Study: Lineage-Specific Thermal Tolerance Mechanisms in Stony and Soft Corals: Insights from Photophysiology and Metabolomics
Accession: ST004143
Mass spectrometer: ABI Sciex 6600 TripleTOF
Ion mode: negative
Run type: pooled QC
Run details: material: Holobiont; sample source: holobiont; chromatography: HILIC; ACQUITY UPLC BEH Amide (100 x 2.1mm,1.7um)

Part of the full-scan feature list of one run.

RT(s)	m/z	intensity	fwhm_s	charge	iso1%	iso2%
62	113.024	7.3e6	9	-	-	-
62	293.212	3.9e6	5	-	-	-
62	245.067	3.8e6	7	-	-	-
62	285.052	3.4e6	9	-	-	-
62	362.099	3.1e6	15	-	-	-
62	592.363	2.2e6	8	-	-	-
62	181.051	2.1e6	19	-	-	-
62	126.056	2.1e6	15	-	-	-
62	289.181	1.7e6	15	-	-	-
62	251.067	1.6e6	7	-	-	-
62	552.228	1.1e6	5	-	-	-
62	192.067	1.1e6	8	-	-	-
62	156.031	9.5e5	4	-	-	-
62	544.386	1.0e7	7	1	34	-
62	491.142	1.0e7	11	-	-	-
62	480.380	6.0e6	15	-	-	-
62	152.996	5.6e6	8	-	-	-
62	291.197	4.4e6	5	-	-	-
62	453.370	4.0e6	15	-	-	-
62	171.066	3.8e6	7	-	-	-
62	150.023	3.1e6	11	-	-	-
62	303.074	3.0e6	7	-	-	-
62	125.024	2.9e6	18	-	-	-
62	434.258	2.8e6	7	-	-	-
62	867.519	2.6e6	7	-	-	-
62	435.251	2.6e6	5	-	-	-
62	359.223	1.9e6	5	-	-	-
62	109.029	1.9e6	9	-	-	-
62	1069.556	1.8e6	5	-	-	-
62	263.165	1.1e6	4	-	-	-
63	865.513	1.3e7	7	-	-	-
63	129.056	7.7e6	7	-	-	-
63	231.088	6.2e6	7	-	-	-
63	255.233	5.7e6	7	-	-	-
63	199.061	4.8e6	5	-	-	-
63	148.004	4.3e6	11	-	-	-
63	281.249	3.4e6	9	-	-	-
63	337.239	3.4e6	5	-	-	-
63	110.000	2.8e6	18	-	-	-
63	781.278	2.6e6	10	-	-	-
63	885.483	2.5e6	6	-	-	-
63	152.035	2.2e6	13	-	-	-
63	109.041	2.1e6	15	-	-	-
63	591.340	2.1e6	5	-	-	-
63	462.299	2.0e6	5	-	-	-
63	403.226	1.5e6	5	-	-	-
63	284.077	1.4e6	5	-	-	-
63	119.025	1.4e6	7	-	-	-
63	185.046	1.4e6	10	-	-	-
63	189.031	1.2e6	6	-	-	-
63	227.202	1.2e6	4	-	-	-
63	180.030	1.0e7	17	-	-	-
63	248.080	9.9e6	13	-	-	-
63	79.030	8.8e6	14	-	-	-
63	128.968	8.7e6	79	-	-	-
63	226.072	6.7e6	11	-	-	-
63	317.212	6.5e6	9	-	-	-
63	324.039	5.8e6	9	-	-	-
63	950.671	4.4e6	5	1	65	-
63	303.233	4.1e6	7	1	27	-
63	155.035	2.8e6	7	-	-	-
63	171.030	2.6e6	14	-	-	-
63	301.218	1.9e6	13	-	-	-
63	209.051	1.7e6	5	-	-	-
63	139.040	1.6e6	10	-	-	-
63	260.078	1.6e6	9	-	-	-
63	110.940	1.6e6	10	-	-	-
63	245.013	1.5e6	4	-	-	-
63	195.103	1.4e6	7	-	-	-
63	363.050	1.4e6	8	-	-	-
63	277.217	1.4e6	9	-	-	-
63	118.030	1.3e6	8	-	-	-
63	211.073	1.3e6	4	-	-	-
63	201.077	1.3e6	7	-	-	-
63	279.233	1.3e6	6	-	-	-
63	270.062	1.2e6	6	-	-	-
64	333.207	1.2e7	9	-	-	-
64	349.202	7.3e6	5	-	-	-
64	387.148	7.2e6	19	1	29	-
64	148.052	5.7e6	9	-	-	-
64	431.294	4.4e6	9	-	-	-
64	100.999	4.0e6	14	-	-	-
64	544.255	3.8e6	6	1	29	-
64	167.035	3.3e6	8	-	-	-
64	391.228	3.2e6	7	-	-	-
64	997.556	3.1e6	13	-	-	-
64	109.942	2.9e6	15	-	-	-
64	121.017	2.9e6	9	-	-	-
64	481.385	2.8e6	8	-	-	-
64	635.221	2.6e6	10	-	-	-
64	542.989	2.5e6	10	-	-	-
64	283.264	2.3e6	7	-	-	-
64	337.104	2.2e6	7	-	-	-
64	265.148	2.1e6	17	-	-	-
64	94.030	2.1e6	15	-	-	-
64	154.051	1.8e6	14	-	-	-
64	155.071	1.8e6	5	-	-	-
64	253.218	1.8e6	7	-	-	-
64	111.937	1.7e6	11	-	-	-
64	353.671	1.5e6	4	-	-	-
64	206.046	1.5e6	17	-	-	-
64	88.004	1.4e6	4	-	-	-
64	249.052	1.4e6	5	-	-	-
64	205.062	1.2e6	5	-	-	-
64	157.015	1.2e6	8	-	-	-
65	221.057	9.4e6	11	-	-	-
65	866.517	6.7e6	7	-	-	-
65	87.020	6.0e6	15	-	-	-
65	117.929	5.4e6	9	-	-	-
65	435.202	4.5e6	7	1	25	-
65	595.345	4.3e6	8	-	-	-
65	139.938	3.8e6	15	-	-	-
65	594.238	3.7e6	7	-	-	-
65	295.228	3.6e6	6	-	-	-
65	782.615	3.4e6	13	1	45	-
65	578.346	3.3e6	10	-	-	-
65	492.145	2.1e6	11	-	-	-
65	323.088	2.0e6	7	-	-	-
65	842.517	1.3e6	3	-	-	-
65	91.030	1.2e7	9	-	-	-
65	106.041	9.2e6	7	-	-	-
65	89.014	8.1e6	18	-	-	-
65	347.259	6.3e6	6	1	32	-
65	833.544	4.9e6	7	-	-	-
65	121.004	4.8e6	9	-	-	-
65	837.483	3.6e6	9	1	66	-
65	665.395	3.6e6	8	1	39	-
65	339.218	3.4e6	6	-	-	-
65	812.566	3.4e6	6	-	-	-
65	102.010	2.6e6	18	-	-	-
65	104.025	2.0e6	19	-	-	-
65	273.186	1.9e6	5	-	-	-
65	193.000	1.6e6	5	-	-	-
65	230.067	1.6e6	7	-	-	-
66	105.046	7.7e6	11	-	-	-
66	227.165	4.9e6	5	-	-	-
66	106.005	4.2e6	77	-	-	-
66	209.118	2.5e6	8	-	-	-
66	315.197	2.5e6	11	-	-	-
66	191.083	2.1e6	10	-	-	-
66	198.006	2.1e6	73	-	-	-
66	80.965	2.0e6	9	-	-	-
66	267.099	2.0e6	9	-	-	-
66	519.174	2.0e6	9	-	-	-
66	94.005	2.0e6	13	-	-	-
66	175.015	1.8e6	10	-	-	-
66	133.052	1.3e6	15	-	-	-
67	594.342	1.5e7	8	-	-	-
67	839.498	6.7e6	9	1	50	-
67	111.009	4.0e6	12	-	-	-
67	552.284	3.9e6	9	-	-	-
67	117.046	3.7e6	10	-	-	-
67	334.211	3.6e6	8	-	-	-
67	275.202	2.9e6	14	-	-	-
67	797.545	2.5e6	5	-	-	-
67	436.292	2.4e6	8	-	-	-
67	540.991	2.4e6	9	-	-	-
67	78.959	2.3e6	11	-	-	-
67	580.222	2.2e6	13	-	-	-
67	998.559	2.1e6	17	-	-	-
67	275.069	2.0e6	5	-	-	-
67	244.083	1.9e6	12	-	-	-
67	149.012	1.9e6	7	-	-	-
67	161.011	1.8e6	60	-	-	-
67	656.231	1.8e6	5	-	-	-
67	118.965	1.6e6	11	-	-	-
67	253.093	1.4e6	9	-	-	-
67	142.041	1.4e6	53	-	-	-
67	576.330	1.3e6	6	-	-	-
67	811.562	6.9e6	5	-	-	-
67	634.472	5.7e6	7	1	45	-
67	261.062	5.6e6	10	-	-	-
67	101.321	4.9e6	7	-	-	-
67	75.009	4.0e6	11	-	-	-
67	841.512	3.3e6	9	-	-	-
67	633.353	3.0e6	4	-	-	-
67	151.059	3.0e6	11	-	-	-
67	230.013	3.0e6	15	-	-	-
67	580.325	2.9e6	9	-	-	-
67	96.009	2.8e6	21	-	-	-
67	165.092	2.7e6	11	-	-	-
67	339.084	2.6e6	12	-	-	-
67	795.518	2.1e6	14	-	-	-
67	1069.556	2.1e6	10	-	-	-
67	145.052	1.7e6	12	-	-	-
67	556.273	1.6e6	9	-	-	-
67	453.352	1.5e6	11	-	-	-
67	843.526	1.4e6	3	-	-	-
67	113.036	1.3e6	8	-	-	-
67	190.051	1.3e6	13	-	-	-
67	193.062	1.2e6	27	-	-	-
67	439.354	1.2e6	13	-	-	-
68	505.203	1.4e7	9	1	35	-
68	550.315	1.4e7	10	1	34	-
68	135.020	5.5e6	15	-	-	-
68	767.263	4.9e6	11	-	-	-
68	592.327	4.1e6	5	-	-	-
68	251.165	3.8e6	6	-	-	-
68	757.503	3.2e6	7	-	-	-
68	491.187	3.1e6	8	-	-	-
68	477.126	3.0e6	15	-	-	-
68	95.025	3.0e6	12	-	-	-
68	248.582	2.8e6	11	-	-	-
68	608.321	2.7e6	6	-	-	-
68	805.514	2.6e6	9	-	-	-
68	101.318	2.5e6	9	-	-	-
68	161.995	2.3e6	13	-	-	-
68	93.029	1.6e6	47	-	-	-
68	170.011	1.5e6	28	-	-	-
68	184.000	1.5e6	9	-	-	-
68	917.574	1.3e6	5	-	-	-
69	435.289	7.5e6	10	-	-	-
69	110.025	5.5e6	9	-	-	-
69	140.035	3.5e6	42	-	-	-
69	771.518	3.5e6	9	1	50	-
69	140.986	3.4e6	44	-	-	-
69	241.072	2.8e6	13	-	-	-
69	579.284	2.7e6	10	-	-	-
69	283.003	2.5e6	17	-	-	-
69	751.505	2.4e6	10	-	-	-
69	169.015	2.4e6	11	-	-	-
69	85.029	2.3e6	23	-	-	-
69	207.041	2.1e6	11	-	-	-
69	419.256	2.0e6	5	-	-	-
69	249.052	1.9e6	5	-	-	-
69	85.054	1.8e6	14	-	-	-
69	223.134	1.7e6	6	-	-	-
69	185.010	1.6e6	36	-	-	-
69	115.051	1.1e6	8	-	-	-
69	817.513	9.0e6	11	1	50	-
69	269.212	6.8e6	5	-	-	-
69	117.929	5.3e6	63	-	-	-
69	285.073	5.1e6	36	-	-	-
69	481.158	3.3e6	8	-	-	-
69	566.311	2.5e6	7	-	-	-
69	265.181	2.3e6	16	-	-	-
69	136.948	2.2e6	17	-	-	-
69	249.077	2.0e6	15	-	-	-
69	325.068	1.7e6	5	-	-	-
69	280.083	1.7e6	16	-	-	-
69	118.927	1.6e6	17	-	-	-
69	124.052	1.5e6	6	-	-	-
69	463.320	1.4e6	3	-	-	-
69	80.002	1.3e6	14	-	-	-
69	392.283	1.3e6	7	-	-	-
69	785.452	1.3e6	5	-	-	-
70	815.498	1.4e7	11	1	58	-
70	124.040	7.9e6	34	-	-	-
70	307.192	6.9e6	12	-	-	-
70	311.223	6.0e6	7	-	-	-
70	813.482	5.2e6	9	1	51	-
70	789.482	4.6e6	11	1	54	-
70	276.088	4.3e6	18	-	-	-
70	425.338	3.7e6	12	-	-	-
70	82.041	2.5e6	15	-	-	-
70	461.290	2.4e6	7	-	-	-
70	125.007	2.3e6	7	-	-	-
70	167.108	2.1e6	5	-	-	-
70	247.073	1.5e6	19	-	-	-
71	793.514	1.3e7	13	1	40	-
71	820.533	9.7e6	10	1	38	-
71	309.207	7.7e6	7	1	20	-
71	510.173	7.3e6	15	1	25	-
71	168.030	6.7e6	20	-	-	-
71	106.981	4.7e6	9	-	-	-
71	125.061	3.6e6	8	-	-	-
71	125.996	3.6e6	15	-	-	-
71	303.099	3.4e6	15	-	-	-
71	124.972	3.2e6	38	-	-	-
71	289.047	2.7e6	9	-	-	-
71	377.215	2.5e6	8	-	-	-
71	188.399	2.4e6	16	-	-	-
71	761.451	1.9e6	13	-	-	-
71	136.943	1.9e6	17	-	-	-
71	363.231	1.9e6	8	-	-	-
71	466.365	1.8e6	14	-	-	-
71	625.270	1.4e6	7	-	-	-
71	219.066	1.1e6	13	-	-	-
71	752.507	1.1e6	8	-	-	-
71	264.088	5.4e6	15	-	-	-
71	452.349	4.6e6	31	-	-	-
71	92.014	3.3e6	19	-	-	-
71	726.553	2.7e6	9	1	49	-
71	193.051	2.5e6	22	-	-	-
71	477.172	2.5e6	10	-	-	-
71	136.040	2.3e6	19	-	-	-
71	84.830	1.9e6	14	-	-	-
71	391.212	1.6e6	11	-	-	-
71	403.136	1.4e6	7	-	-	-
71	313.181	1.3e6	5	-	-	-
72	331.192	2.9e6	12	-	-	-
72	146.000	1.4e6	40	-	-	-
72	179.046	9.9e5	14	-	-	-
73	574.433	9.1e6	8	1	45	-
73	109.004	6.5e6	92	-	-	-
73	384.104	2.5e6	12	-	-	-
73	337.239	2.4e6	9	-	-	-
73	712.537	1.1e6	7	-	-	-
73	334.068	9.6e5	13	-	-	-
73	238.073	8.2e5	40	-	-	-
73	129.970	1.6e6	82	-	-	-
73	295.979	1.1e6	5	-	-	-
73	465.090	9.0e5	3	-	-	-
74	428.131	1.4e7	10	-	-	-
74	73.029	5.2e6	12	-	-	-
74	479.106	5.1e6	14	1	22	-
74	275.068	1.5e6	10	-	-	-
74	312.977	1.0e6	4	-	-	-
74	231.078	9.4e5	7	-	-	-
75	311.187	6.2e6	5	1	16	-
75	122.000	5.7e6	94	-	-	-
75	99.009	5.5e6	11	-	-	-
75	389.164	5.4e6	11	-	-	-
75	383.109	3.0e6	13	-	-	-
75	391.180	2.9e6	11	-	-	-
75	900.642	1.8e6	20	1	65	-
75	234.041	1.2e6	47	-	-	-
75	293.981	9.5e5	5	-	-	-
75	321.109	8.9e6	12	1	15	-
75	551.164	2.7e6	9	-	-	-
75	844.579	2.4e6	13	1	53	-
75	613.200	2.1e6	13	-	-	-
75	401.120	1.7e6	10	-	-	-
75	454.110	1.2e6	4	-	-	-
75	414.116	1.1e6	7	-	-	-
75	189.005	9.8e5	44	-	-	-
75	181.026	7.0e5	11	-	-	-
76	304.067	9.4e6	9	1	15	-
76	213.052	6.7e6	11	-	-	-
76	337.035	5.8e6	11	-	-	-
76	429.134	3.0e6	10	-	-	-
76	830.563	1.4e6	12	1	56	-
76	599.184	1.4e6	11	-	-	-
77	137.036	9.1e6	9	-	-	-
77	692.459	7.6e6	13	1	41	-
77	240.051	2.7e6	9	-	-	-
77	767.328	2.0e6	13	-	-	-
77	537.148	1.7e6	10	-	-	-
77	758.506	1.1e6	5	-	-	-
77	608.185	8.5e5	5	-	-	-
77	200.986	7.8e5	9	-	-	-
77	977.527	7.4e5	5	-	-	-
77	207.045	6.9e6	14	-	-	-
77	496.133	1.6e6	13	-	-	-
77	205.051	9.8e5	13	-	-	-
77	979.542	9.4e5	5	-	-	-
77	552.165	9.2e5	4	-	-	-
77	177.990	7.7e5	9	-	-	-
78	180.034	3.1e6	13	-	-	-
78	561.420	1.1e6	11	-	-	-
78	172.026	6.7e5	7	-	-	-
79	199.134	7.1e6	7	-	-	-
79	196.062	6.8e6	11	1	9	-
79	717.385	1.6e6	9	-	-	-
79	193.026	1.0e6	11	-	-	-
79	85.166	7.4e5	7	-	-	-
79	157.015	7.1e5	5	-	-	-
79	735.437	7.0e5	6	-	-	-
79	265.083	6.8e5	11	-	-	-
79	236.093	6.5e5	7	-	-	-
79	125.036	9.6e6	6	-	-	-
79	678.444	3.6e6	12	1	44	-
79	113.058	2.0e6	17	-	-	-
79	690.444	1.3e6	11	-	-	-
79	278.053	1.2e6	12	-	-	-
79	170.997	1.2e6	9	-	-	-
79	436.275	1.1e6	11	-	-	-
79	189.031	1.0e6	14	-	-	-
79	231.087	8.7e5	14	-	-	-
79	234.016	8.4e5	39	-	-	-
79	181.016	8.2e5	37	-	-	-
80	288.073	6.7e6	20	1	14	-
80	694.466	1.1e6	5	-	-	-
80	236.031	8.2e5	12	-	-	-
80	575.253	7.0e5	5	-	-	-
81	306.119	2.8e6	14	-	-	-
81	185.043	1.9e6	18	-	-	-
81	118.023	1.7e6	20	-	-	-
81	192.042	1.2e6	20	-	-	-
81	989.621	8.3e5	12	-	-	-
81	156.057	7.2e5	5	-	-	-
81	737.452	7.6e6	15	1	41	14
81	582.378	2.2e6	9	1	31	-
81	431.167	2.1e6	17	-	-	-
81	141.031	1.8e6	18	-	-	-
81	257.028	1.1e6	17	-	-	-
81	222.052	8.8e5	19	-	-	-
81	117.029	7.2e5	9	-	-	-
82	627.303	5.1e6	13	1	36	-
82	525.238	3.1e6	19	1	30	-
82	609.397	2.1e6	11	1	51	-
82	395.129	9.5e5	12	-	-	-
82	235.047	9.2e5	3	-	-	-
82	86.001	8.0e5	9	-	-	-
83	195.103	6.4e6	11	-	-	-
83	629.318	2.1e6	18	1	46	-
83	1072.557	1.8e6	15	-	-	-
83	153.067	1.4e6	15	-	-	-
83	1075.576	1.1e6	9	-	-	-
83	123.009	9.1e5	5	-	-	-
